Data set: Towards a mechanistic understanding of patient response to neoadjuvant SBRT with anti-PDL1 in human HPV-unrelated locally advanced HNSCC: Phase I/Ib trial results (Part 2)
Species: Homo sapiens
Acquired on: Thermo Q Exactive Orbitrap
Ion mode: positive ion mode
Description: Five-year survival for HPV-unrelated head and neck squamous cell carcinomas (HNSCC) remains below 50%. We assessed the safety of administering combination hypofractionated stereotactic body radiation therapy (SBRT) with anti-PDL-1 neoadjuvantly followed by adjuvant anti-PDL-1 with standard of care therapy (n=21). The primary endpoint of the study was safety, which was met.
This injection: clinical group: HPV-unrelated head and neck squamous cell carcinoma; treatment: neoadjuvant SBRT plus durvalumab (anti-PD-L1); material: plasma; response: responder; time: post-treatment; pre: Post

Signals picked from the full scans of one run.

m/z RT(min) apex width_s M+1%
526.431 2.76 1.2e4 4 29
689.559 2.76 1.1e4 12 -
729.590 2.76 1.1e4 25 -
813.683 2.76 1.0e4 18 -
570.458 2.76 9.3e3 3 19
796.524 2.76 8.8e3 6 -
792.552 2.76 7.5e3 7 -
796.582 2.76 6.8e3 7 -
175.954 2.76 6.3e3 17 -
632.808 2.76 6.1e3 4 -
731.604 2.76 5.6e3 15 -
857.585 2.76 4.8e3 5 -
614.483 2.76 4.5e3 8 -
746.604 2.76 4.3e3 11 -
808.076 2.76 4.0e3 10 -
816.587 2.76 4.0e3 26 -
787.667 2.76 3.7e3 13 -
809.650 2.76 3.6e3 15 -
195.993 2.76 3.2e3 13 -
531.387 2.76 3.1e3 3 -
744.585 2.76 2.9e3 18 -
177.952 2.76 2.7e3 7 -
820.490 2.76 2.5e3 11 -
216.986 2.76 1.9e3 15 -
252.174 2.76 1.7e3 10 -
130.050 2.76 1.6e3 9 -
454.292 2.77 1.4e4 6 31
793.557 2.77 8.2e3 7 -
218.978 2.77 5.2e3 21 -
800.671 2.77 3.1e3 9 -
142.967 2.77 2.3e3 14 -
421.352 2.77 2.2e3 4 -
282.168 2.77 1.8e3 5 -
487.360 2.78 4.8e3 7 -
838.627 2.78 3.6e3 15 -
153.045 2.78 2.7e3 17 -
85.067 2.78 2.2e3 14 -
401.264 2.78 2.0e3 11 -
120.025 2.79 5.8e3 13 -
818.565 2.79 3.8e3 13 -
468.308 2.80 1.6e4 5 27
104.107 2.80 1.4e4 4 -
207.017 2.80 1.4e4 33 -
789.619 2.80 1.4e4 12 -
676.547 2.80 1.0e4 14 28
795.608 2.80 9.6e3 12 62
831.570 2.80 6.0e3 6 -
864.520 2.80 3.0e3 14 -
742.062 2.80 2.9e3 8 -
109.076 2.80 2.8e3 6 -
155.154 2.80 2.5e3 7 -
248.170 2.80 2.1e3 10 -
732.608 2.80 2.0e3 12 -
184.018 2.80 1.8e3 6 -
156.991 2.81 1.0e4 25 -
98.984 2.81 2.7e3 14 -
226.035 2.81 2.0e3 3 -
216.981 2.81 1.5e4 29 -
700.572 2.81 9.8e3 5 -
753.559 2.81 6.1e3 19 54
799.668 2.81 4.9e3 24 -
722.554 2.81 3.9e3 6 -
476.274 2.81 3.6e3 7 -
504.342 2.81 2.7e3 7 -
408.248 2.81 2.5e3 7 -
553.389 2.81 2.3e3 3 -
745.622 2.81 1.7e3 5 -
401.763 2.81 1.6e3 4 -
84.064 2.82 9.0e4 27 -
811.604 2.82 7.3e4 16 37
111.519 2.82 7.1e4 42 -
223.988 2.82 3.5e4 30 -
675.543 2.82 2.7e4 14 -
480.308 2.82 2.5e4 4 35
215.983 2.82 2.3e4 40 -
185.983 2.82 2.1e4 58 -
794.605 2.82 1.8e4 12 -
835.603 2.82 1.8e4 12 -
174.957 2.82 1.3e4 37 -
354.336 2.82 9.8e3 3 -
208.015 2.82 9.8e3 29 -
482.360 2.82 9.2e3 9 30
163.133 2.82 8.4e3 44 -
502.290 2.82 7.0e3 4 -
795.573 2.82 6.8e3 14 -
814.687 2.82 6.4e3 12 -
730.593 2.82 5.7e3 8 -
176.953 2.82 5.3e3 14 -
706.537 2.82 5.1e3 5 -
785.650 2.82 4.5e3 7 -
790.572 2.82 3.9e3 4 -
140.996 2.82 3.8e3 10 -
490.290 2.82 3.7e3 4 -
188.978 2.82 3.3e3 21 -
814.624 2.82 2.3e3 11 -
704.524 2.82 2.3e3 4 -
214.180 2.82 2.1e3 12 -
106.001 2.82 1.8e3 4 -
130.086 2.82 1.8e3 7 -
132.957 2.82 1.7e3 18 -
227.154 2.82 1.5e3 5 -
269.226 2.83 8.9e4 2 21
786.598 2.83 3.8e4 26 33
228.007 2.83 8.9e3 45 -
754.536 2.83 7.0e3 6 -
706.588 2.83 6.3e3 6 -
797.587 2.83 3.6e3 11 -
734.561 2.83 3.6e3 5 -
183.020 2.83 3.4e3 19 -
602.488 2.83 2.9e3 5 -
771.570 2.83 2.6e3 7 -
216.923 2.83 2.5e3 6 -
773.653 2.83 2.2e3 4 -
865.525 2.83 1.9e3 5 -
151.123 2.83 1.7e3 5 -
184.112 2.83 1.4e3 6 -
121.023 2.85 2.5e3 7 -
256.263 2.86 7.2e4 3 19
224.988 2.86 3.1e3 25 -
544.339 2.86 1.1e5 4 33
520.339 2.86 6.8e4 3 26
704.578 2.86 6.6e4 28 -
566.321 2.86 2.9e4 4 26
732.553 2.86 1.9e4 25 -
542.321 2.86 1.5e4 3 28
697.525 2.86 5.4e3 14 -
112.520 2.86 3.8e3 10 -
774.597 2.86 3.3e3 17 -
880.477 2.86 2.3e3 4 -
248.170 2.86 2.0e3 8 -
228.232 2.86 1.7e3 4 -
186.986 2.86 1.5e3 8 -
837.618 2.87 7.6e3 3 -
752.558 2.87 5.4e3 6 -
795.068 2.87 4.2e3 6 -
786.656 2.87 2.9e3 3 -
767.542 2.87 2.3e3 15 -
747.572 2.87 2.3e3 3 -
185.988 2.88 2.6e3 18 -
221.994 2.88 2.1e3 16 -
164.143 2.88 2.0e3 4 -
133.063 2.89 1.9e3 4 -
340.348 2.89 1.4e3 4 -
282.279 2.90 1.5e5 3 18
81.045 2.90 1.4e5 2 -
113.071 2.90 9.8e4 2 -
140.082 2.90 8.5e4 3 -
98.071 2.90 2.5e4 3 -
179.093 2.90 2.2e4 2 -
80.049 2.90 1.3e4 8 -
110.071 2.90 1.0e4 2 -
152.082 2.90 8.1e3 2 -
120.056 2.90 7.9e3 4 -
82.065 2.90 5.2e3 4 -
86.060 2.91 1.6e3 3 -
508.376 2.92 3.8e3 6 -
771.069 2.92 2.4e3 5 83
268.263 2.92 5.5e3 4 -
112.520 2.92 3.2e3 2 -
806.060 2.92 1.7e3 2 -
494.324 2.93 2.3e4 7 30
516.306 2.93 5.4e3 9 37
742.062 2.93 2.7e3 10 -
148.935 2.93 1.4e3 2 -
125.000 2.93 1.3e3 2 -
172.976 2.94 6.7e3 40 -
757.621 2.94 2.8e3 21 -
518.322 2.94 2.5e3 7 -
809.651 2.94 2.2e3 6 -
741.530 2.94 1.7e3 4 -
787.665 2.94 1.7e3 2 -
198.185 2.95 2.5e3 4 -
226.180 2.96 1.5e4 2 -
354.336 2.96 1.4e4 2 -
308.294 2.96 1.1e4 2 -
209.154 2.96 5.2e3 2 -
408.308 2.96 4.3e3 2 -
400.764 2.96 2.5e3 17 -
438.298 2.96 2.5e3 8 -
212.201 2.96 2.3e3 3 -
106.951 2.96 2.3e3 4 -
151.123 2.96 2.1e3 4 -
123.055 2.96 1.8e3 6 -
98.961 2.97 2.8e3 8 -
797.622 2.97 1.5e3 4 -
98.919 2.97 1.4e3 2 -
227.015 2.97 1.4e3 7 -
84.057 2.98 1.3e4 8 -
71.060 2.98 1.2e4 4 -
139.915 2.98 7.6e3 4 -
79.990 2.98 6.7e3 8 -
122.924 2.98 5.3e3 2 -
100.039 2.98 4.3e3 4 -
497.424 2.98 2.1e3 4 -
120.102 2.98 2.0e3 20 -
97.040 2.98 1.9e3 4 -
192.138 2.98 1.6e3 6 -
186.986 2.98 1.4e3 2 -
521.420 2.98 2.7e3 2 -
79.021 2.98 2.1e3 27 -
408.249 2.98 1.7e3 5 -
733.557 2.99 9.3e3 12 -
366.336 2.99 8.0e3 3 -
408.368 2.99 6.3e3 5 -
452.394 2.99 4.7e3 5 -
797.528 2.99 4.1e3 12 -
584.473 2.99 3.7e3 3 -
848.550 2.99 3.5e3 5 -
570.355 2.99 3.2e3 11 -
754.059 2.99 2.8e3 8 -
820.525 2.99 2.5e3 7 -
148.936 2.99 2.2e3 4 -
819.573 2.99 2.2e3 3 -
125.000 2.99 2.1e3 9 -
742.537 2.99 1.8e3 6 -
231.251 2.99 1.7e3 5 -
140.082 3.00 6.7e4 2 5
99.055 3.00 3.1e4 3 -
163.098 3.00 2.5e4 3 -
100.063 3.00 2.2e4 3 -
179.093 3.00 2.1e4 3 -
72.068 3.00 6.4e3 4 -
152.082 3.00 6.4e3 3 -
137.082 3.00 5.9e3 2 -
72.044 3.00 5.5e3 4 -
496.420 3.00 4.5e3 6 -
160.074 3.00 4.5e3 4 -
154.097 3.00 4.2e3 4 -
134.071 3.00 4.0e3 4 -
540.447 3.00 3.1e3 5 -
167.093 3.00 2.6e3 4 -
141.066 3.00 2.2e3 3 -
81.045 3.01 8.5e4 2 -
113.071 3.01 5.9e4 5 -
95.060 3.01 2.5e4 3 -
98.071 3.01 2.3e4 4 -
96.056 3.01 5.0e3 4 -
76.039 3.01 3.9e3 7 -
112.519 3.01 3.1e3 5 -
155.118 3.01 2.4e3 10 -
102.055 3.01 2.4e3 13 -
752.522 3.01 1.5e3 6 -
401.264 3.02 2.2e3 10 -
228.196 3.03 2.2e4 3 14
226.180 3.03 1.1e4 3 -
469.388 3.03 9.9e3 2 -
244.190 3.03 9.2e3 3 -
90.507 3.03 5.5e3 10 -
187.126 3.03 3.1e3 8 -
413.323 3.03 3.0e3 9 -
457.350 3.03 2.9e3 7 -
198.185 3.03 2.7e3 4 -
497.343 3.03 1.9e3 8 -
184.069 3.03 1.7e3 5 -
93.057 3.03 1.7e3 3 -
226.951 3.03 1.7e3 5 -
790.536 3.03 1.6e3 6 -
732.606 3.03 1.5e3 8 -
101.071 3.03 4.1e5 47 -
102.066 3.03 1.7e4 35 -
181.930 3.03 2.7e3 8 -
98.919 3.03 2.3e3 4 -
258.980 3.03 2.2e3 11 -
106.001 3.03 2.0e3 4 -
216.986 3.03 1.8e3 10 -
185.988 3.03 1.7e3 9 -
103.075 3.03 1.5e3 7 -
129.102 3.03 1.5e3 4 -
116.082 3.03 1.5e3 12 -
196.865 3.03 1.4e3 6 -
179.063 3.04 1.9e3 4 -
230.005 3.04 1.9e3 9 -
164.998 3.04 1.5e3 7 -
177.952 3.04 1.4e3 5 -
659.835 3.05 2.5e3 11 -
130.086 3.05 2.4e3 6 -
216.923 3.05 1.9e3 5 -
290.074 3.05 1.9e3 4 -
227.154 3.05 1.8e3 4 -
707.540 3.05 1.7e3 9 -
524.370 3.06 1.6e5 11 29
334.310 3.06 8.6e4 2 24
546.352 3.06 4.8e4 10 31
726.560 3.06 1.2e4 19 -
343.286 3.06 4.8e3 9 -
604.311 3.06 4.5e3 6 -
317.284 3.06 3.5e3 4 -
112.519 3.06 3.2e3 7 -
797.587 3.06 2.7e3 13 -
771.572 3.06 2.5e3 4 -
770.599 3.06 2.1e3 9 -
228.232 3.06 2.0e3 8 -
865.525 3.06 2.0e3 4 -
151.123 3.06 1.9e3 3 -
208.020 3.06 1.4e3 7 -
214.180 3.07 3.1e3 5 -
182.018 3.07 2.9e3 11 -
818.566 3.07 2.6e3 16 83
148.987 3.07 2.6e3 11 -
829.556 3.07 2.4e3 7 -
178.159 3.07 2.0e3 13 -
606.309 3.07 1.8e3 4 -
137.025 3.07 1.7e3 6 -
190.902 3.07 1.5e3 3 -
763.595 3.07 1.5e3 5 -
728.520 3.07 1.5e3 3 -
90.507 3.09 5.2e3 3 -
145.031 3.09 1.9e3 8 -
116.071 3.09 1.6e3 11 -
482.405 3.09 1.3e3 3 -
81.045 3.09 1.1e5 2 -
140.082 3.09 5.3e4 2 6
99.055 3.09 3.3e4 3 -
104.107 3.09 2.0e4 3 -
98.071 3.09 1.9e4 5 -
163.098 3.09 1.7e4 5 -
122.071 3.09 1.6e4 5 -
179.093 3.09 1.4e4 3 -
71.060 3.09 1.3e4 3 -
124.050 3.09 1.3e4 5 -
136.087 3.09 1.2e4 7 -
138.066 3.09 1.1e4 5 -
152.082 3.09 7.7e3 3 -
526.377 3.09 7.6e3 19 -
608.743 3.09 6.3e3 5 -
137.082 3.09 5.5e3 5 -
120.056 3.09 5.1e3 4 -
100.039 3.09 4.1e3 3 -
135.079 3.09 3.9e3 4 -
160.074 3.09 3.1e3 5 -
106.951 3.09 2.9e3 8 -
167.093 3.09 2.6e3 3 -
164.143 3.09 2.1e3 14 -
230.140 3.09 1.5e3 3 -
144.933 3.09 1.4e3 5 -
256.263 3.10 3.1e3 4 -
226.035 3.10 2.0e3 10 -
174.090 3.11 2.7e3 4 -
139.087 3.11 2.5e3 7 -
468.419 3.11 2.3e3 9 -
88.068 3.12 6.1e3 19 -
112.519 3.12 2.8e3 8 -
142.985 3.12 1.4e3 3 -
137.096 3.13 2.6e3 18 -
133.033 3.13 2.3e3 5 -
184.133 3.13 1.9e3 11 -
71.060 3.14 7.9e3 3 -
864.522 3.14 2.8e3 7 -
125.107 3.14 1.6e3 15 -
702.563 3.15 7.1e3 6 -
102.068 3.15 3.7e3 23 -
182.154 3.15 2.8e3 15 -
779.540 3.15 2.6e3 6 -
790.537 3.15 2.5e3 4 -
106.957 3.15 2.5e3 12 -
443.333 3.15 2.1e3 3 -
438.379 3.15 2.0e3 11 -
219.873 3.15 1.5e3 4 -
794.059 3.15 2.9e3 5 -
285.334 3.15 2.1e3 21 -
214.253 3.15 2.0e3 6 -
742.062 3.16 2.3e3 11 -
139.050 3.16 1.6e3 5 -
179.064 3.17 1.9e3 5 -
252.195 3.18 1.3e3 3 -
520.339 3.19 1.6e5 11 29
362.305 3.19 2.8e3 3 -
240.232 3.19 2.6e3 33 -
145.032 3.19 1.7e3 4 -
132.957 3.19 1.5e3 2 -
130.522 3.19 1.5e3 4 -
164.998 3.19 1.5e3 5 -
84.057 3.20 7.3e3 5 -
110.521 3.20 1.6e3 3 -
132.102 3.20 1.4e3 6 -
96.922 3.21 8.5e3 4 -
112.021 3.21 4.6e3 2 -
558.295 3.21 3.3e3 9 -
601.283 3.21 2.0e3 6 -
195.123 3.21 1.7e3 3 -
431.352 3.21 1.4e3 4 -
516.306 3.21 1.3e3 4 -
81.045 3.21 1.0e5 2 6
140.082 3.21 6.0e4 2 -
99.055 3.21 3.8e4 2 -
95.060 3.21 3.2e4 2 -
98.071 3.21 2.5e4 2 -
104.107 3.21 2.0e4 3 -
71.060 3.21 1.3e4 2 -
110.071 3.21 9.6e3 3 -
122.924 3.21 7.8e3 2 -
79.990 3.21 6.9e3 3 -
310.310 3.21 4.9e3 5 -
112.896 3.21 4.5e3 5 -
123.941 3.21 3.2e3 3 -
195.993 3.21 2.1e3 17 -
94.052 3.21 1.9e3 5 -
214.180 3.21 1.8e3 4 -
230.140 3.21 1.7e3 3 -
796.525 3.22 8.7e3 10 -
